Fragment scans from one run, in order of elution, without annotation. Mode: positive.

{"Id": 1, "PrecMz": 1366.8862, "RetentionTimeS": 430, "peaks": [[205.126, 8], [297.112, 7], [342.234, 9], [356.213, 8], [401.236, 9], [507.231, 9], [588.551, 7], [633.296, 9], [642.156, 7], [655.335, 8], [681.373, 8], [704.306, 10], [709.404, 10], [781.250, 8], [784.440, 12], [808.303, 9], [856.069, 8], [866.096, 9], [1018.419, 8], [1039.485, 8], [1230.470, 9], [1366.870, 100]]}

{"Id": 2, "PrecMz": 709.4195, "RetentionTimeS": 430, "peaks": [[99.045, 3], [147.028, 3], [179.109, 4], [239.235, 4], [243.089, 3], [289.153, 3], [301.088, 7], [313.271, 12], [314.274, 4], [315.099, 6], [369.149, 5], [453.170, 7], [457.201, 4], [497.307, 14], [498.308, 3], [534.347, 5], [548.369, 6], [569.338, 7], [707.285, 4], [707.382, 6], [707.486, 8], [709.412, 100]]}

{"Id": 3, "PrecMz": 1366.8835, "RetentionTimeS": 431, "peaks": [[248.104, 7], [301.177, 8], [381.139, 8], [520.100, 9], [610.237, 8], [613.373, 8], [617.678, 8], [681.357, 8], [685.144, 8], [693.392, 14], [724.390, 9], [743.465, 8], [789.130, 8], [903.261, 8], [1079.432, 8], [1164.495, 8], [1275.768, 9], [1302.937, 8], [1345.343, 8], [1360.804, 8], [1363.688, 9], [1366.872, 100]]}

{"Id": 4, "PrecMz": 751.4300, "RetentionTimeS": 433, "peaks": [[135.041, 9], [145.071, 9], [179.103, 9], [201.189, 10], [219.979, 11], [232.083, 9], [245.079, 10], [277.105, 16], [313.271, 13], [389.122, 9], [446.208, 9], [476.398, 11], [495.175, 12], [497.304, 28], [567.343, 9], [572.319, 9], [590.377, 10], [682.388, 11], [718.926, 9], [749.407, 10], [749.463, 15], [751.422, 100]]}

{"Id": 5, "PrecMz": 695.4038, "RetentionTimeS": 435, "peaks": [[103.041, 3], [109.102, 3], [154.983, 4], [161.106, 3], [194.049, 3], [288.314, 3], [313.269, 9], [314.272, 5], [422.163, 3], [439.150, 6], [469.297, 3], [475.320, 4], [494.219, 3], [497.308, 18], [498.310, 8], [499.309, 4], [584.300, 3], [676.453, 3], [678.394, 3], [693.391, 6], [693.469, 3], [695.396, 100]]}

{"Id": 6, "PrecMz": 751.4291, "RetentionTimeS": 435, "peaks": [[127.035, 13], [252.202, 11], [257.109, 10], [283.160, 11], [299.064, 11], [313.272, 37], [314.279, 12], [351.194, 11], [361.181, 11], [378.320, 11], [497.305, 25], [523.299, 14], [553.328, 10], [554.415, 10], [682.391, 15], [736.421, 11], [747.360, 18], [747.523, 18], [748.375, 17], [749.360, 15], [749.408, 20], [751.424, 100]]}

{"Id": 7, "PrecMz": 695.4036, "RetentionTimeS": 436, "peaks": [[129.057, 2], [145.056, 2], [197.116, 2], [221.078, 3], [239.234, 2], [243.081, 2], [313.271, 6], [314.271, 2], [342.286, 2], [385.183, 2], [439.157, 3], [440.160, 3], [447.239, 2], [475.343, 2], [497.307, 16], [498.307, 4], [499.306, 2], [672.684, 2], [677.386, 2], [693.380, 2], [693.445, 2], [695.397, 100]]}

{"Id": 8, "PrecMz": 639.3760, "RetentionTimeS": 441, "peaks": [[125.057, 4], [145.051, 4], [155.070, 4], [165.049, 4], [185.048, 5], [199.092, 4], [234.061, 4], [313.275, 6], [345.104, 4], [383.134, 10], [429.741, 4], [455.373, 4], [459.331, 5], [481.324, 4], [497.307, 9], [497.765, 4], [498.312, 5], [535.281, 4], [541.316, 5], [636.403, 5], [637.355, 8], [639.373, 100]]}

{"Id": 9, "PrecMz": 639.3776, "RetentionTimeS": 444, "peaks": [[109.099, 1], [123.115, 1], [165.050, 1], [218.142, 2], [239.232, 1], [313.274, 4], [341.302, 1], [361.158, 1], [383.128, 5], [384.131, 1], [385.142, 1], [388.255, 1], [405.408, 1], [455.331, 1], [459.435, 2], [460.440, 3], [461.458, 1], [475.327, 2], [497.307, 10], [498.311, 4], [637.389, 1], [639.371, 100]]}

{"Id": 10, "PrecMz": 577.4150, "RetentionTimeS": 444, "peaks": [[103.045, 5], [121.104, 6], [135.114, 8], [173.137, 5], [187.140, 5], [201.126, 6], [250.042, 6], [259.244, 6], [266.205, 5], [313.273, 8], [374.713, 6], [397.346, 100], [398.348, 51], [399.350, 15], [415.358, 6], [416.358, 6], [453.205, 8], [479.430, 5], [535.295, 5], [574.404, 9], [575.405, 10], [577.409, 19]]}

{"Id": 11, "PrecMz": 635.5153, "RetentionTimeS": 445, "peaks": [[97.103, 12], [159.000, 12], [189.076, 21], [313.275, 26], [314.277, 18], [341.302, 40], [387.401, 14], [405.409, 44], [423.413, 20], [442.432, 17], [455.332, 12], [459.439, 100], [460.448, 67], [468.237, 12], [497.305, 27], [498.295, 17], [501.528, 12], [520.140, 13], [632.364, 13], [633.390, 14], [633.421, 16], [633.877, 12]]}

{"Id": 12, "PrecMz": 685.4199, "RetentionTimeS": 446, "peaks": [[171.097, 2], [181.123, 2], [211.094, 2], [221.229, 2], [245.136, 2], [313.270, 3], [326.025, 2], [361.260, 2], [429.172, 9], [430.175, 6], [431.178, 3], [497.306, 9], [498.313, 2], [601.331, 2], [648.845, 2], [665.388, 2], [667.439, 2], [681.385, 2], [683.129, 2], [683.389, 2], [683.473, 2], [685.412, 100]]}

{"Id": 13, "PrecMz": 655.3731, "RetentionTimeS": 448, "peaks": [[97.030, 1], [109.027, 1], [123.118, 1], [181.047, 2], [185.038, 1], [221.226, 1], [239.233, 1], [313.273, 3], [314.273, 2], [399.128, 5], [400.130, 2], [475.300, 1], [475.329, 1], [497.308, 13], [498.311, 4], [499.305, 1], [645.352, 1], [652.356, 1], [652.404, 1], [652.860, 1], [653.383, 3], [655.365, 100]]}

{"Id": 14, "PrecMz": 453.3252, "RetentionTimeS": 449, "peaks": [[125.133, 10], [141.056, 10], [149.091, 11], [189.080, 10], [200.128, 12], [201.115, 11], [313.275, 17], [318.107, 11], [328.051, 13], [330.163, 12], [333.673, 11], [336.197, 11], [350.184, 11], [357.179, 10], [371.691, 12], [381.213, 10], [390.306, 15], [392.198, 10], [425.227, 13], [437.357, 11], [451.343, 12], [453.320, 100]]}

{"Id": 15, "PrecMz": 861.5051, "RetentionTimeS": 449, "peaks": [[107.045, 7], [137.061, 8], [147.081, 8], [149.103, 8], [269.188, 8], [277.075, 7], [313.274, 22], [326.215, 9], [342.311, 8], [355.308, 10], [387.180, 25], [396.458, 8], [419.264, 7], [440.254, 9], [455.190, 8], [487.227, 7], [497.300, 23], [649.291, 7], [681.432, 10], [695.796, 8], [859.482, 30], [861.492, 100]]}

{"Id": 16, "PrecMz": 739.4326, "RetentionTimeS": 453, "peaks": [[149.055, 4], [253.045, 4], [313.272, 8], [362.272, 5], [364.281, 100], [365.286, 25], [366.283, 5], [395.832, 5], [397.289, 12], [398.287, 7], [399.314, 6], [497.331, 6], [698.384, 4], [736.522, 4], [737.423, 10]]}

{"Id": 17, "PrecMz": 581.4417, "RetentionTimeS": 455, "peaks": [[131.018, 10], [140.020, 9], [152.023, 23], [158.994, 8], [161.027, 34], [170.033, 18], [170.996, 13], [207.129, 22], [216.136, 23], [225.141, 18], [231.020, 10], [234.155, 7], [252.148, 8], [261.155, 6], [273.153, 35], [282.158, 14], [394.282, 85], [394.786, 21], [395.281, 20], [403.286, 10], [579.353, 8], [581.435, 100]]}

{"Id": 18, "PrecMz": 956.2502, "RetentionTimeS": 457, "peaks": [[273.153, 12], [282.159, 6], [394.283, 100], [394.785, 52], [395.288, 9], [395.785, 4], [403.289, 5], [581.436, 80], [581.937, 49], [582.437, 17], [582.940, 5], [768.586, 16], [769.088, 14], [769.592, 6]]}

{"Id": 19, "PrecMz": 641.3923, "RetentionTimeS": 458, "peaks": [[95.090, 6], [171.083, 6], [178.085, 6], [193.122, 6], [243.082, 6], [259.161, 6], [313.273, 9], [383.136, 6], [385.143, 24], [416.185, 6], [454.230, 6], [455.728, 6], [456.229, 10], [457.320, 6], [463.343, 9], [464.344, 13], [497.301, 18], [574.241, 6], [581.412, 6], [638.416, 7], [639.367, 13], [641.387, 100]]}

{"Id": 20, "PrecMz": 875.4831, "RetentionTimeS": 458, "peaks": [[219.218, 11], [302.186, 12], [313.272, 26], [315.171, 12], [397.322, 12], [399.144, 11], [403.178, 24], [405.190, 17], [497.309, 42], [498.301, 15], [502.310, 12], [502.809, 22], [525.240, 11], [602.210, 13], [619.227, 11], [639.350, 12], [642.448, 12], [689.500, 11], [729.330, 12], [838.453, 13], [873.468, 19], [875.474, 100]]}

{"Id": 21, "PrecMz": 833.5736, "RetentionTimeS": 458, "peaks": [[170.995, 24], [223.110, 15], [225.142, 12], [227.099, 12], [313.272, 43], [323.226, 15], [343.160, 12], [345.169, 12], [413.255, 14], [455.303, 12], [455.727, 13], [456.235, 17], [457.220, 17], [457.251, 16], [459.259, 100], [460.269, 19], [477.273, 15], [589.956, 13], [657.441, 18], [675.438, 15], [787.547, 15], [833.564, 48]]}

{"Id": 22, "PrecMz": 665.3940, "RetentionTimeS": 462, "peaks": [[145.054, 9], [167.065, 8], [186.126, 10], [199.119, 12], [239.241, 10], [243.086, 8], [262.920, 8], [288.936, 10], [293.183, 9], [313.271, 17], [314.277, 8], [365.703, 9], [476.707, 8], [497.310, 13], [498.318, 15], [504.179, 8], [505.368, 8], [524.352, 10], [548.405, 8], [611.225, 9], [663.388, 8], [665.387, 100]]}

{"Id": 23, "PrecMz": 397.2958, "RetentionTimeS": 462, "peaks": [[91.053, 2], [107.086, 4], [107.101, 2], [123.115, 4], [133.101, 7], [134.104, 2], [145.100, 9], [146.105, 3], [147.118, 3], [149.133, 2], [159.114, 5], [175.144, 5], [199.145, 4], [227.173, 3], [241.197, 2], [283.238, 3], [299.276, 3], [380.188, 2], [394.790, 2], [395.293, 2], [395.366, 41], [397.292, 100]]}

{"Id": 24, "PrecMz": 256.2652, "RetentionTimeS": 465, "peaks": [[95.084, 2], [98.989, 2], [102.089, 2], [145.145, 1], [146.067, 2], [152.820, 2], [173.969, 2], [176.959, 2], [183.089, 2], [185.862, 2], [195.917, 2], [203.124, 2], [212.789, 2], [214.205, 2], [215.206, 2], [224.960, 2], [227.997, 2], [234.144, 2], [240.268, 2], [246.133, 1], [252.942, 2], [256.263, 100]]}

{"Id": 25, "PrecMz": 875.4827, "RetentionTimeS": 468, "peaks": [[129.050, 9], [145.070, 9], [185.060, 17], [217.054, 9], [257.087, 12], [261.077, 9], [293.006, 10], [313.271, 21], [329.173, 9], [354.236, 11], [389.208, 12], [421.221, 10], [447.153, 9], [476.198, 9], [497.306, 19], [501.920, 10], [508.218, 9], [631.664, 11], [719.416, 10], [747.384, 10], [788.453, 9], [875.477, 100]]}

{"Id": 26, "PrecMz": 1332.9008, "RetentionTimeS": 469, "peaks": [[193.077, 6], [226.985, 8], [250.149, 8], [285.103, 7], [291.282, 7], [397.295, 7], [398.148, 8], [408.986, 7], [423.067, 7], [430.919, 7], [521.257, 6], [581.254, 7], [655.396, 7], [840.442, 7], [861.486, 8], [937.407, 7], [956.286, 7], [1121.489, 7], [1196.604, 9], [1235.256, 8], [1236.110, 7], [1332.890, 100]]}

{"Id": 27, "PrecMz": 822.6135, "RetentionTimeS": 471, "peaks": [[179.067, 9], [180.954, 11], [184.035, 9], [229.149, 9], [233.079, 9], [253.148, 9], [275.157, 11], [313.273, 32], [328.091, 9], [329.965, 9], [419.163, 9], [423.310, 55], [642.413, 10], [661.453, 16], [736.565, 11], [746.424, 10], [801.251, 10], [805.491, 12], [819.467, 15], [819.547, 10], [820.435, 9], [822.606, 100]]}

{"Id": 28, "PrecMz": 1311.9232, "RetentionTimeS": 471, "peaks": [[167.093, 10], [224.164, 100], [225.165, 15], [285.247, 13], [308.203, 15], [411.098, 9], [503.049, 13], [550.303, 9], [619.422, 15], [620.419, 9], [669.395, 9], [705.225, 8], [765.422, 9], [780.299, 9], [838.136, 10], [880.522, 9], [927.059, 9], [1001.923, 9], [1087.751, 22], [1088.243, 9], [1088.725, 9], [1311.908, 25]]}

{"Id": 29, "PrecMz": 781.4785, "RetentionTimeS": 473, "peaks": [[161.057, 27], [201.121, 25], [232.141, 25], [260.078, 25], [292.186, 24], [305.144, 24], [313.275, 33], [335.180, 42], [368.192, 25], [391.209, 42], [408.302, 73], [409.310, 29], [469.272, 71], [490.761, 28], [547.324, 24], [553.263, 100], [554.264, 39], [555.268, 32], [582.819, 24], [737.323, 25], [743.980, 32], [779.396, 36]]}

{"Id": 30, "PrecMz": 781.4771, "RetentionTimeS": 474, "peaks": [[195.109, 3], [203.107, 2], [234.061, 2], [290.121, 3], [313.273, 3], [335.184, 7], [343.184, 2], [366.705, 3], [408.306, 5], [409.310, 3], [411.316, 3], [415.183, 3], [469.277, 6], [553.256, 13], [556.333, 3], [620.411, 4], [688.403, 3], [777.456, 4], [778.436, 3], [779.035, 4], [779.435, 6], [781.468, 100]]}

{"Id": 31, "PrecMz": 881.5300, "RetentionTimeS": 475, "peaks": [[153.187, 13], [172.118, 13], [383.314, 14], [405.193, 22], [437.278, 14], [465.219, 12], [497.299, 17], [498.309, 14], [512.403, 14], [610.182, 12], [663.502, 14], [668.389, 15], [693.384, 13], [695.266, 13], [709.383, 13], [710.387, 14], [749.472, 14], [863.503, 19], [865.604, 19], [877.490, 54], [878.489, 38], [879.503, 100]]}

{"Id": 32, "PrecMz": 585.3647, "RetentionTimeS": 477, "peaks": [[161.054, 5], [167.108, 4], [181.118, 5], [241.156, 4], [243.095, 5], [255.026, 4], [273.190, 4], [313.268, 6], [329.130, 5], [343.701, 6], [420.745, 6], [421.239, 4], [453.226, 5], [501.226, 5], [536.401, 5], [566.395, 5], [574.938, 5], [575.339, 4], [582.899, 5], [583.293, 6], [583.380, 8], [585.360, 100]]}

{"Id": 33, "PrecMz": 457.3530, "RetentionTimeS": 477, "peaks": [[145.035, 8], [226.904, 6], [243.095, 8], [261.133, 9], [270.244, 8], [275.068, 7], [313.285, 6], [322.056, 7], [378.118, 7], [397.219, 7], [411.239, 12], [411.308, 7], [417.144, 7], [418.210, 6], [418.784, 8], [419.219, 6], [432.228, 6], [436.783, 7], [447.234, 7], [455.290, 13], [455.355, 10], [457.349, 100]]}

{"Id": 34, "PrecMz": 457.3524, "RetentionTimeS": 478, "peaks": [[98.977, 7], [159.120, 7], [215.989, 6], [223.065, 7], [265.200, 7], [289.149, 6], [294.176, 7], [313.270, 9], [320.059, 9], [331.673, 8], [335.183, 9], [363.103, 8], [409.731, 6], [411.235, 8], [413.268, 8], [415.244, 7], [420.737, 9], [424.218, 9], [440.923, 7], [454.295, 9], [455.306, 9], [457.349, 100]]}

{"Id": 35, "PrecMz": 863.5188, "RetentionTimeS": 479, "peaks": [[267.116, 10], [305.176, 10], [315.129, 12], [325.149, 12], [399.332, 10], [470.285, 10], [497.310, 39], [498.304, 15], [509.237, 10], [569.323, 16], [569.440, 15], [588.319, 10], [651.952, 10], [669.379, 9], [686.463, 12], [703.445, 10], [727.398, 10], [859.487, 16], [860.476, 12], [860.548, 16], [861.492, 55], [863.512, 100]]}

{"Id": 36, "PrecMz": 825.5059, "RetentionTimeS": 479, "peaks": [[128.060, 8], [151.113, 7], [161.014, 8], [295.074, 7], [307.143, 7], [313.269, 26], [314.174, 7], [314.273, 11], [329.231, 9], [351.184, 10], [383.271, 7], [387.230, 7], [492.235, 8], [497.298, 13], [516.316, 7], [569.255, 19], [570.255, 7], [643.440, 7], [662.490, 7], [822.915, 7], [823.521, 22], [825.494, 100]]}

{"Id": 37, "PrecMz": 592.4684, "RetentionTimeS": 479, "peaks": [[97.031, 3], [123.115, 3], [157.104, 3], [347.248, 3], [411.360, 19], [412.360, 7], [429.372, 3], [430.405, 3], [462.249, 3], [475.322, 3], [500.330, 3], [547.443, 11], [548.447, 4], [558.448, 3], [574.451, 4], [575.447, 3], [576.454, 3], [576.552, 3], [589.179, 5], [589.415, 6], [590.438, 4], [592.464, 100]]}

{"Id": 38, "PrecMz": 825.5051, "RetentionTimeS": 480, "peaks": [[109.066, 8], [158.098, 9], [179.181, 9], [213.100, 8], [215.019, 9], [250.161, 8], [265.138, 8], [305.099, 7], [313.190, 8], [313.267, 22], [329.177, 10], [341.307, 8], [351.174, 15], [357.318, 8], [390.659, 7], [391.257, 8], [451.254, 9], [497.294, 12], [569.249, 10], [822.487, 12], [823.521, 19], [825.498, 100]]}

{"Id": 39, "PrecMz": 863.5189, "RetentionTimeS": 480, "peaks": [[151.113, 10], [215.077, 10], [229.116, 9], [301.077, 10], [391.202, 14], [438.719, 10], [463.139, 9], [497.300, 24], [498.322, 13], [513.210, 9], [557.751, 9], [607.281, 12], [622.361, 9], [675.634, 11], [721.415, 9], [733.945, 9], [778.904, 9], [839.929, 9], [859.484, 18], [860.487, 22], [861.495, 59], [863.508, 100]]}

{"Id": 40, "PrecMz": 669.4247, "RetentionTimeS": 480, "peaks": [[123.142, 12], [145.051, 19], [149.101, 10], [209.150, 9], [241.070, 8], [244.018, 11], [255.105, 9], [258.176, 9], [271.030, 9], [339.317, 10], [380.238, 9], [398.900, 10], [421.738, 9], [441.210, 15], [441.759, 9], [469.277, 10], [497.306, 16], [498.304, 14], [499.334, 9], [507.312, 9], [667.399, 40], [669.415, 100]]}

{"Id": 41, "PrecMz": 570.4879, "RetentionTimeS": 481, "peaks": [[105.072, 7], [156.092, 7], [175.109, 7], [180.922, 7], [221.152, 8], [240.052, 7], [296.255, 34], [297.259, 18], [320.191, 7], [341.276, 14], [396.240, 7], [466.538, 8], [521.428, 25], [522.429, 11], [523.442, 10], [552.453, 10], [553.456, 100], [554.458, 71], [555.457, 19], [567.457, 9], [567.827, 9], [570.483, 64]]}

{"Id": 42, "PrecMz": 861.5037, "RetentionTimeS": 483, "peaks": [[97.027, 17], [148.990, 18], [153.022, 20], [165.126, 18], [226.946, 28], [313.274, 43], [345.171, 19], [353.035, 17], [383.244, 18], [387.127, 26], [387.177, 18], [497.310, 25], [498.318, 18], [567.026, 17], [681.434, 20], [751.452, 19], [801.494, 18], [857.471, 21], [858.451, 24], [858.505, 23], [859.477, 38], [861.493, 100]]}

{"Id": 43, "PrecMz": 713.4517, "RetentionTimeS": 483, "peaks": [[97.064, 6], [165.159, 6], [185.068, 6], [195.063, 7], [239.128, 6], [256.152, 7], [337.249, 6], [354.147, 6], [393.102, 6], [441.166, 6], [457.205, 24], [458.201, 12], [497.308, 23], [512.791, 6], [512.827, 6], [534.440, 6], [563.368, 6], [614.448, 6], [710.324, 8], [711.429, 16], [711.468, 6], [713.443, 100]]}

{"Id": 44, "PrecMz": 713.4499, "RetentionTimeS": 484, "peaks": [[181.127, 1], [199.024, 1], [226.948, 2], [233.115, 1], [239.119, 2], [239.242, 1], [273.174, 2], [313.272, 3], [363.176, 1], [457.204, 11], [458.205, 3], [497.312, 5], [498.314, 2], [536.332, 1], [536.374, 1], [551.391, 2], [588.199, 1], [646.683, 1], [709.404, 2], [710.426, 2], [711.406, 1], [713.445, 100]]}

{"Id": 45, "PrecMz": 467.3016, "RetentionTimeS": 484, "peaks": [[155.025, 4], [165.093, 4], [188.173, 5], [216.062, 5], [226.230, 4], [259.069, 4], [261.213, 5], [270.313, 5], [290.987, 5], [313.269, 11], [337.176, 5], [339.083, 5], [367.304, 5], [374.652, 5], [397.289, 8], [398.302, 5], [413.252, 5], [418.723, 5], [422.257, 5], [428.995, 4], [465.271, 5], [467.299, 100]]}

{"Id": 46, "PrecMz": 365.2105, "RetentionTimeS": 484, "peaks": [[123.115, 10], [132.049, 10], [141.041, 10], [149.021, 11], [154.174, 9], [158.960, 12], [201.073, 10], [226.948, 10], [237.082, 10], [246.096, 18], [255.091, 43], [259.094, 10], [274.107, 17], [286.305, 22], [291.104, 16], [308.705, 11], [334.699, 12], [342.702, 10], [344.702, 10], [363.207, 15], [363.242, 15], [365.207, 100]]}

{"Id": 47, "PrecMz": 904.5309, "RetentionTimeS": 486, "peaks": [[175.110, 7], [231.099, 7], [280.038, 7], [298.036, 7], [313.275, 11], [315.193, 7], [333.128, 7], [356.927, 7], [405.140, 8], [439.274, 9], [451.982, 9], [485.188, 8], [486.196, 7], [593.271, 13], [595.272, 9], [603.393, 9], [708.346, 11], [709.350, 11], [768.525, 9], [901.504, 9], [901.617, 7], [904.520, 100]]}

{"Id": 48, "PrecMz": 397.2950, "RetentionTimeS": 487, "peaks": [[109.105, 6], [111.056, 7], [161.125, 6], [189.124, 5], [215.048, 6], [234.244, 7], [249.158, 7], [261.258, 5], [263.169, 6], [322.252, 5], [337.158, 7], [342.672, 7], [343.199, 5], [357.273, 6], [379.684, 8], [387.107, 5], [388.706, 5], [394.329, 34], [394.369, 6], [395.281, 5], [395.335, 9], [397.292, 100]]}

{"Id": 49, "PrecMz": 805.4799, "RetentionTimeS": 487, "peaks": [[98.104, 6], [112.042, 7], [153.093, 10], [193.124, 7], [205.049, 7], [259.081, 6], [313.274, 10], [331.145, 20], [332.164, 13], [345.082, 6], [432.112, 8], [433.285, 7], [434.293, 8], [475.330, 9], [497.305, 18], [549.219, 6], [643.433, 8], [647.508, 7], [723.429, 7], [801.482, 7], [803.470, 12], [805.468, 100]]}

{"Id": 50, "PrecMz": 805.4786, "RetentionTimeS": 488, "peaks": [[153.054, 42], [155.084, 40], [155.117, 45], [187.052, 38], [191.078, 48], [226.952, 39], [239.236, 73], [261.100, 38], [291.119, 43], [298.190, 40], [313.272, 100], [314.269, 43], [331.152, 44], [365.954, 45], [497.306, 80], [521.312, 44], [532.692, 43], [599.403, 38], [615.849, 40], [633.301, 38], [723.421, 67], [803.461, 53]]}

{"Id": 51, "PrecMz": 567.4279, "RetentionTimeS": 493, "peaks": [[159.110, 76], [203.002, 75], [235.094, 83], [243.179, 75], [253.110, 86], [264.267, 92], [301.146, 75], [313.196, 75], [314.268, 76], [355.177, 75], [398.430, 98], [403.143, 81], [473.787, 90], [498.080, 100], [504.858, 76], [508.258, 93], [518.344, 85], [528.077, 76], [534.756, 86], [548.540, 76], [564.786, 95], [565.346, 98]]}

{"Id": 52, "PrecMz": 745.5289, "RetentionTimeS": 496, "peaks": [[163.076, 11], [186.158, 10], [189.089, 9], [190.097, 12], [199.091, 9], [221.158, 14], [249.150, 16], [286.256, 10], [288.916, 10], [297.984, 11], [299.194, 9], [300.297, 9], [377.140, 10], [471.697, 9], [490.298, 9], [533.385, 16], [558.758, 10], [565.420, 10], [613.333, 10], [652.506, 10], [743.428, 12], [745.518, 100]]}

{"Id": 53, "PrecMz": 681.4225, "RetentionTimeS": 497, "peaks": [[121.101, 8], [159.902, 8], [175.079, 10], [183.062, 9], [224.139, 8], [231.093, 9], [239.233, 8], [256.146, 9], [313.270, 12], [314.280, 9], [367.269, 8], [413.688, 8], [425.175, 15], [426.245, 8], [485.182, 8], [491.228, 8], [498.305, 10], [549.767, 10], [678.396, 20], [679.403, 9], [679.460, 11], [681.416, 100]]}

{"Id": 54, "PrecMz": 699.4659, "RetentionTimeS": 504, "peaks": [[185.152, 9], [203.149, 8], [220.942, 9], [225.112, 8], [241.030, 8], [247.105, 9], [288.933, 12], [313.274, 12], [331.383, 9], [339.289, 9], [391.162, 10], [443.230, 21], [462.193, 9], [497.310, 8], [504.295, 8], [586.669, 8], [678.436, 9], [688.268, 8], [696.421, 15], [696.495, 12], [697.430, 9], [699.464, 100]]}

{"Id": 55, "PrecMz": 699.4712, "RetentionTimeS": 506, "peaks": [[187.077, 2], [259.192, 2], [288.921, 2], [313.270, 3], [419.228, 2], [421.242, 2], [424.889, 2], [430.902, 3], [443.225, 20], [444.225, 6], [497.308, 8], [498.310, 4], [498.413, 2], [499.331, 2], [506.676, 2], [553.252, 2], [628.829, 2], [663.958, 2], [696.383, 2], [696.444, 2], [697.449, 4], [699.465, 100]]}

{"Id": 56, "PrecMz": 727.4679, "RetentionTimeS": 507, "peaks": [[155.072, 9], [158.962, 8], [195.090, 7], [201.064, 7], [231.153, 8], [240.199, 9], [243.086, 10], [263.137, 7], [275.131, 9], [337.106, 8], [402.209, 7], [471.229, 9], [475.183, 7], [499.343, 7], [508.321, 7], [595.713, 7], [627.465, 7], [652.490, 7], [668.236, 9], [724.465, 9], [725.713, 8], [727.458, 100]]}

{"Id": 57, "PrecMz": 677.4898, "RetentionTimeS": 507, "peaks": [[95.085, 10], [167.142, 8], [194.840, 9], [235.155, 8], [239.233, 8], [256.095, 8], [257.253, 8], [259.188, 100], [260.193, 33], [313.271, 37], [314.280, 11], [331.282, 37], [332.286, 12], [370.169, 9], [470.246, 8], [497.418, 71], [498.338, 9], [498.426, 12], [499.430, 11], [515.434, 9], [569.373, 8], [661.411, 9]]}

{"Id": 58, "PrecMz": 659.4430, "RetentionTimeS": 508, "peaks": [[175.144, 100], [231.135, 49], [240.135, 48], [245.125, 49], [286.078, 66], [313.177, 48], [313.278, 75], [318.249, 57], [322.309, 47], [338.262, 71], [339.196, 53], [367.692, 52], [402.233, 76], [403.243, 57], [405.286, 54], [424.279, 49], [450.261, 47], [628.387, 51], [643.451, 59], [644.455, 49], [655.467, 47], [655.819, 63]]}

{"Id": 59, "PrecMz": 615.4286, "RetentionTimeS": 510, "peaks": [[110.972, 8], [145.054, 8], [192.102, 11], [199.096, 8], [215.188, 10], [226.952, 8], [265.093, 8], [278.883, 9], [281.084, 8], [313.271, 7], [441.311, 8], [445.237, 8], [520.389, 9], [524.816, 8], [529.458, 8], [548.461, 9], [559.792, 8], [577.412, 8], [612.022, 8], [612.330, 8], [613.391, 14], [615.423, 100]]}

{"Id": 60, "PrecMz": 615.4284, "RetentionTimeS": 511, "peaks": [[123.117, 36], [159.115, 36], [175.951, 33], [176.123, 43], [226.948, 60], [290.114, 41], [354.251, 36], [360.228, 39], [366.236, 34], [405.724, 35], [409.211, 33], [426.195, 36], [431.698, 48], [432.749, 34], [437.332, 35], [442.775, 38], [453.345, 36], [464.180, 42], [505.350, 35], [517.031, 42], [613.358, 100], [613.417, 55]]}

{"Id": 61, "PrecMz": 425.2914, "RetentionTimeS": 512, "peaks": [[130.047, 6], [147.091, 6], [147.115, 5], [183.065, 6], [185.122, 5], [227.107, 5], [227.176, 6], [229.073, 5], [240.104, 6], [271.118, 5], [272.125, 5], [309.288, 6], [311.213, 7], [321.281, 5], [347.263, 6], [363.715, 5], [377.120, 5], [382.227, 6], [422.326, 5], [423.255, 6], [423.324, 5], [425.285, 100]]}

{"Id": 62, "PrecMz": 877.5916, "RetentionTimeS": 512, "peaks": [[111.043, 8], [188.118, 9], [245.225, 12], [251.125, 9], [310.272, 8], [313.280, 13], [327.215, 8], [367.200, 8], [371.135, 8], [391.370, 8], [431.727, 9], [497.301, 14], [498.293, 9], [515.321, 8], [587.271, 10], [613.364, 18], [626.462, 10], [639.361, 8], [653.378, 9], [704.901, 8], [875.468, 14], [877.580, 100]]}

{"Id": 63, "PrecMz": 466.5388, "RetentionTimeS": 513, "peaks": [[152.058, 10], [155.029, 7], [164.081, 7], [165.023, 7], [195.121, 7], [205.134, 6], [212.026, 7], [237.113, 7], [240.064, 7], [341.674, 7], [374.047, 9], [386.109, 8], [388.184, 8], [388.796, 7], [407.723, 9], [419.146, 7], [419.271, 7], [447.213, 7], [448.283, 7], [463.811, 7], [464.309, 8], [466.534, 100]]}

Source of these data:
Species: Cyanobacteria
Acquired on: maXis
Preparation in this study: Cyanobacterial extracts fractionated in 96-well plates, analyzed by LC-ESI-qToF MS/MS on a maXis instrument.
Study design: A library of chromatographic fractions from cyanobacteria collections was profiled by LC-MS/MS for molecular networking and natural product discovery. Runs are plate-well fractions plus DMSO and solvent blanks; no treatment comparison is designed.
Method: LC-ESI-qToF MS/MS, maXis
Project: Cyanobacteria
